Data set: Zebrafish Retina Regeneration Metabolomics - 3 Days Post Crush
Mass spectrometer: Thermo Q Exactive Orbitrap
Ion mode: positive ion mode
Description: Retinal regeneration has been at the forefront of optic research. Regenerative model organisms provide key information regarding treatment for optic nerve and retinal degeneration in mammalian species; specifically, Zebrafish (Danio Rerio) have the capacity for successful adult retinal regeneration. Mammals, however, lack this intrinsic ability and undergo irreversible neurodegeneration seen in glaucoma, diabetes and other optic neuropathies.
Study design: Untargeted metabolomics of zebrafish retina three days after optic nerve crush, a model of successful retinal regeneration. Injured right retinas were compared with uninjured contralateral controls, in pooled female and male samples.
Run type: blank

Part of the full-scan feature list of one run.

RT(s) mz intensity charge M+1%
531 332.095 2.3e4 - -
532 156.063 4.0e4 - -
532 188.128 2.4e4 - -
532 179.143 2.3e4 - -
534 177.160 4.1e4 - -
534 217.113 3.5e4 - -
534 187.096 2.9e4 - -
534 463.145 2.4e4 - -
535 362.875 3.7e4 - -
535 109.084 2.6e4 - -
535 201.123 2.3e4 - -
536 240.131 3.0e4 - -
536 143.070 2.8e4 - -
536 159.157 2.4e4 - -
536 199.101 2.1e4 - -
537 108.074 2.6e4 - -
537 250.201 2.4e4 - -
537 334.303 2.4e4 - -
538 166.107 2.8e4 - -
539 427.095 4.5e4 - -
539 272.906 4.3e4 - -
539 256.890 2.9e4 - -
540 262.945 2.7e4 - -
540 237.925 2.7e4 - -
540 75.056 2.5e4 - -
540 624.236 2.3e4 - -
541 262.923 4.2e4 - -
541 305.912 3.8e4 - -
541 398.897 3.1e4 - -
541 424.897 3.0e4 - -
541 330.910 2.9e4 - -
541 157.061 2.4e4 - -
541 371.315 2.2e4 - -
542 244.911 4.9e4 - -
542 316.870 2.8e4 - -
542 108.056 2.8e4 - -
542 280.890 2.8e4 - -
542 165.127 2.6e4 - -
542 284.859 2.5e4 - -
543 114.055 3.1e4 - -
543 413.266 3.0e4 - -
544 210.906 3.2e4 - -
545 326.056 5.0e4 - -
545 635.141 4.9e4 - -
545 240.963 3.0e4 - -
545 97.040 2.9e4 - -
545 256.300 2.5e4 - -
545 498.909 2.3e4 - -
545 247.961 2.2e4 - -
546 304.284 4.3e4 - -
546 142.086 2.6e4 - -
546 188.128 2.4e4 - -
547 460.868 4.4e4 - -
547 154.942 3.9e4 - -
547 651.106 3.3e4 - -
547 366.865 3.3e4 - -
547 424.845 3.1e4 - -
547 130.050 2.7e4 - -
547 88.040 2.6e4 - -
547 463.145 2.3e4 - -
548 114.094 4.4e4 - -
548 418.942 4.4e4 - -
548 183.945 3.0e4 - -
549 345.030 3.1e4 - -
549 420.319 2.8e4 - -
550 332.279 4.1e4 - -
550 290.886 3.7e4 - -
550 192.138 2.8e4 - -
550 162.128 2.6e4 - -
551 204.889 4.1e4 - -
551 418.828 3.5e4 - -
551 352.887 3.1e4 - -
551 302.910 2.8e4 - -
552 147.990 5.5e4 - -
552 584.809 5.1e4 - -
552 236.921 4.6e4 - -
552 272.876 4.6e4 - -
552 243.026 3.2e4 - -
552 131.070 3.0e4 - -
552 108.056 2.9e4 - -
553 546.797 5.2e4 - -
553 127.991 4.1e4 - -
553 484.827 3.7e4 - -
553 143.070 3.0e4 - -
553 259.937 3.0e4 - -
553 140.917 3.0e4 - -
553 400.932 2.9e4 - -
554 542.820 5.2e4 - -
554 256.947 4.4e4 - -
554 437.987 4.1e4 - -
554 578.791 3.9e4 - -
554 206.929 3.8e4 - -
554 392.829 3.5e4 - -
554 378.950 3.5e4 - -
554 490.822 2.7e4 - -
554 165.127 2.2e4 - -
555 142.976 4.8e4 - -
555 115.088 4.8e4 - -
555 229.945 4.3e4 - -
555 98.072 3.8e4 - -
